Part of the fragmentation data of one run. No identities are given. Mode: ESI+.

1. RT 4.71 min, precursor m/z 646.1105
**above 60% of base peak** 251.1532 / 364.2385
**25-60%** 183.1512 / 211.1477 / 217.1211 / 223.1593 / 314.1748 / 574.3759
**5-25%** 70.0692 / 110.0732 / 166.0627 / 252.1513 / 363.1815 / 365.2400

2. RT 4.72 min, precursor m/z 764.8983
**above 60% of base peak** 120.0821
**25-60%** 86.0984 / 199.1826 / 216.1238 / 231.1720 / 263.1801 / 295.1665 / 443.2150 / 469.7295 / 478.7349 / 479.2353 / 487.7408 / 621.3595 / 736.4471

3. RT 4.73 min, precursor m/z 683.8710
**above 60% of base peak** 120.0824 / 371.1934 / 406.7119
**25-60%** 86.0986 / 182.0833 / 295.1687 / 371.6952 / 403.1800 / 407.2135 / 480.2472 / 613.3185
**5-25%** 136.0784 / 293.1649 / 614.3241

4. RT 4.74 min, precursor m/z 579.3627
**above 60% of base peak** 147.0780 / 365.1977
**25-60%** 110.0738 / 130.0520 / 260.1635 / 478.2823
**5-25%** 183.1514 / 211.1466 / 251.1547 / 347.1862 / 366.1983 / 393.2408 / 450.2880 / 479.2862

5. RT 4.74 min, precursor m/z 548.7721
**above 60% of base peak** 120.0826
**25-60%** 183.1514 / 339.2079 / 355.1021
**5-25%** 121.0855 / 211.1465 / 228.1733 / 279.1721 / 325.0898 / 327.1062 / 337.0892 / 345.1126 / 373.1097 / 410.2445

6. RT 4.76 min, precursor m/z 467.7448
**above 60% of base peak** 120.0826 / 171.0788 / 183.1519
**25-60%** 211.1469 / 219.0822 / 339.2069
**5-25%** 86.0988 / 132.1039 / 172.1113 / 228.1730 / 247.0766 / 340.2095 / 344.1306 / 410.2446

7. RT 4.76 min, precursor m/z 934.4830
**above 60% of base peak** 339.2069 / 656.3153 / 688.4109
**25-60%** 183.1516 / 344.1314 / 410.2451 / 478.2724 / 585.2760 / 657.3179 / 689.4145 / 803.3851 / 934.4805
**5-25%** 211.1467 / 340.2096

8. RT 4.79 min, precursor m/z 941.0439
**above 60% of base peak** 231.1732 / 336.1240 / 348.1238 / 366.1345 / 384.1456 / 441.3139 / 913.5266 / 914.0281 / 931.5386 / 932.0390 / 941.0436
**25-60%** 308.1291 / 338.1392 / 730.9639

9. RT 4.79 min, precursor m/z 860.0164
**above 60% of base peak** 258.1115 / 860.0167
**25-60%** 169.1358 / 197.1311 / 230.1167 / 231.1730 / 240.1011 / 437.2097 / 441.3130 / 615.8800 / 730.9619 / 731.4633 / 850.5092 / 851.0104

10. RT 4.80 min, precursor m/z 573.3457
**above 60% of base peak** 169.1355 / 230.1171
**25-60%** 86.0990 / 195.0790 / 197.1315 / 212.1051 / 213.0889 / 231.1734 / 240.1008 / 258.1119 / 510.8119
**5-25%** 70.0673 / 167.0831 / 338.1407

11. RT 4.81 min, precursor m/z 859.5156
**above 60% of base peak** 169.1360 / 197.1313 / 230.1166 / 258.1117 / 859.5146
**25-60%** 231.1734 / 240.1006 / 437.2106 / 441.3133 / 615.8793 / 730.9633 / 731.4633 / 850.5099 / 851.0114

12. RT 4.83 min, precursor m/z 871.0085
**above 60% of base peak** 871.0071
**5-25%** 70.0684 / 129.1050 / 136.0780 / 183.1512 / 197.1306 / 217.1387 / 245.1319 / 263.1409 / 296.2020 / 342.1924 / 365.2172 / 638.3577 / 862.0015

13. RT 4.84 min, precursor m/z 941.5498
**above 60% of base peak** 292.1334 / 421.1782 / 941.5494
**25-60%** 136.0776 / 181.0996
**5-25%** 169.1363 / 197.1313 / 231.1737 / 441.3128 / 730.3869 / 730.9627 / 731.4641 / 825.9645 / 826.4665

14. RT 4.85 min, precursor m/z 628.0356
**above 60% of base peak** 136.0777 / 292.1332
**25-60%** 86.0991 / 169.1362 / 181.1003 / 231.1738 / 421.1779
**5-25%** 70.0680 / 137.0810 / 183.1516 / 197.1316 / 258.1120 / 275.1065 / 293.1365

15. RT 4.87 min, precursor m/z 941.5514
**above 60% of base peak** 136.0782 / 292.1338 / 421.1783 / 941.5516
**25-60%** 181.1002 / 441.3139
**5-25%** 169.1366 / 197.1314 / 211.1472 / 231.1734 / 275.1058 / 293.1349 / 730.3899 / 730.9668

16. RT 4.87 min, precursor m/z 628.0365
**above 60% of base peak** 136.0778 / 181.0996 / 292.1339
**25-60%** 86.0988 / 231.1743 / 421.1782
**5-25%** 70.0686 / 120.0826 / 169.1364 / 183.1526 / 197.1306 / 258.1125 / 264.1382 / 275.1058

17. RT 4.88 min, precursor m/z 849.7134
**above 60% of base peak** 341.1871
**25-60%** 244.1330 / 365.1994
**5-25%** 110.0742 / 120.0833 / 147.0788 / 251.1543 / 296.1660 / 342.1912 / 347.1863 / 366.2015 / 395.2365 / 478.2831 / 479.2894

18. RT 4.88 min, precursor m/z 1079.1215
**above 60% of base peak** 385.1816 / 441.3136 / 612.2756 / 642.2865 / 1051.6042 / 1052.1056 / 1052.6060
**25-60%** 355.1703 / 357.1856 / 367.1718 / 483.2312 / 513.2435 / 643.2895 / 1053.1091

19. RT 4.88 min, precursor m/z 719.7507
**above 60% of base peak** 231.1732 / 327.1749 / 357.1863 / 367.1706 / 385.1811 / 612.2776 / 642.2886
**25-60%** 86.0991 / 183.1521 / 230.1417 / 355.1699 / 483.2305 / 513.2418 / 711.4039

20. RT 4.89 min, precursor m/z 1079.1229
**above 60% of base peak** 357.1875 / 385.1821 / 441.3150 / 612.2759 / 642.2875 / 1051.6040 / 1052.1082
**25-60%** 327.1754 / 355.1703 / 367.1709 / 483.2325 / 513.2428 / 643.2881 / 1052.6077

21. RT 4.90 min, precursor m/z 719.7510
**above 60% of base peak** 231.1741 / 327.1755 / 357.1874 / 385.1808 / 642.2864
**25-60%** 86.0990 / 183.1530 / 230.1427 / 355.1700 / 367.1700 / 483.2318 / 513.2449 / 612.2770 / 711.4052

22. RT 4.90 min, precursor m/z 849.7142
**above 60% of base peak** 341.1881
**25-60%** 244.1335 / 365.1988
**5-25%** 110.0738 / 120.0833 / 147.0774 / 245.1353 / 251.1542 / 278.1540 / 342.1915 / 347.1897 / 395.2368 / 478.2856 / 479.2877

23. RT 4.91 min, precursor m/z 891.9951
**above 60% of base peak** 341.1873
**25-60%** 244.1324
**5-25%** 120.0836 / 159.0941 / 227.1069 / 231.1732 / 245.1308 / 314.1776 / 326.1758 / 342.1898 / 365.1988 / 526.2785 / 527.2907 / 583.3317

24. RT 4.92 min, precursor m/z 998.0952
**above 60% of base peak** 998.0955
**25-60%** 249.1638 / 258.1127 / 405.2204 / 441.3149 / 534.2652
**5-25%** 136.0780 / 277.1597 / 292.1340 / 535.2682 / 730.9650 / 843.4755 / 882.5103 / 883.0121

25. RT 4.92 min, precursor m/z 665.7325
**above 60% of base peak** 136.0780 / 231.1741 / 249.1635 / 405.2202
**25-60%** 86.0991 / 101.0736 / 169.1366 / 183.1524 / 197.1318 / 230.1176 / 258.1125 / 277.1598 / 292.1334 / 534.2650

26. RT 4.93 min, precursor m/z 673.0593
**above 60% of base peak** 136.0782
**25-60%** 86.0987 / 231.1740 / 249.1641
**5-25%** 101.0736 / 169.1370 / 181.1007 / 183.1527 / 230.1177 / 258.1125 / 277.1607 / 292.1335 / 405.2186 / 534.2646

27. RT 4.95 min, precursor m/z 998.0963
**above 60% of base peak** 405.2205 / 534.2642 / 998.0963
**25-60%** 136.0787 / 249.1639 / 258.1129 / 277.1591 / 441.3139
**5-25%** 101.0737 / 211.1480 / 292.1349 / 421.1783 / 535.2687 / 843.4775

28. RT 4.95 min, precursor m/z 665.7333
**above 60% of base peak** 136.0787 / 231.1738 / 249.1637
**25-60%** 86.0995 / 169.1364 / 197.1321 / 258.1137 / 277.1589 / 292.1335 / 405.2201 / 534.2624
**5-25%** 101.0735 / 211.1462 / 230.1175

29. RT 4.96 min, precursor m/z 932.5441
**above 60% of base peak** 932.5439
**25-60%** 339.2090 / 470.2497 / 541.2910 / 688.3607 / 801.4464
**5-25%** 341.1873 / 342.1898 / 347.1773 / 410.2480 / 542.2929 / 670.4042 / 689.3632 / 802.4484

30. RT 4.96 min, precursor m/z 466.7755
**above 60% of base peak** 120.0838 / 339.2085
**25-60%** 86.0988 / 104.0552 / 183.1518 / 201.1092 / 211.1489 / 324.1805 / 342.1898 / 410.2510
**5-25%** 132.1052 / 229.1032 / 242.1526 / 359.2193

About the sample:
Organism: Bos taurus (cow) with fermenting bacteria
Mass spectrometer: maXis
Extract: ethanol-water (19:1)
Brand: Kroger
Material: yogurt
Method: C18 reverse phase, positive ESI, maXis Impact
Project: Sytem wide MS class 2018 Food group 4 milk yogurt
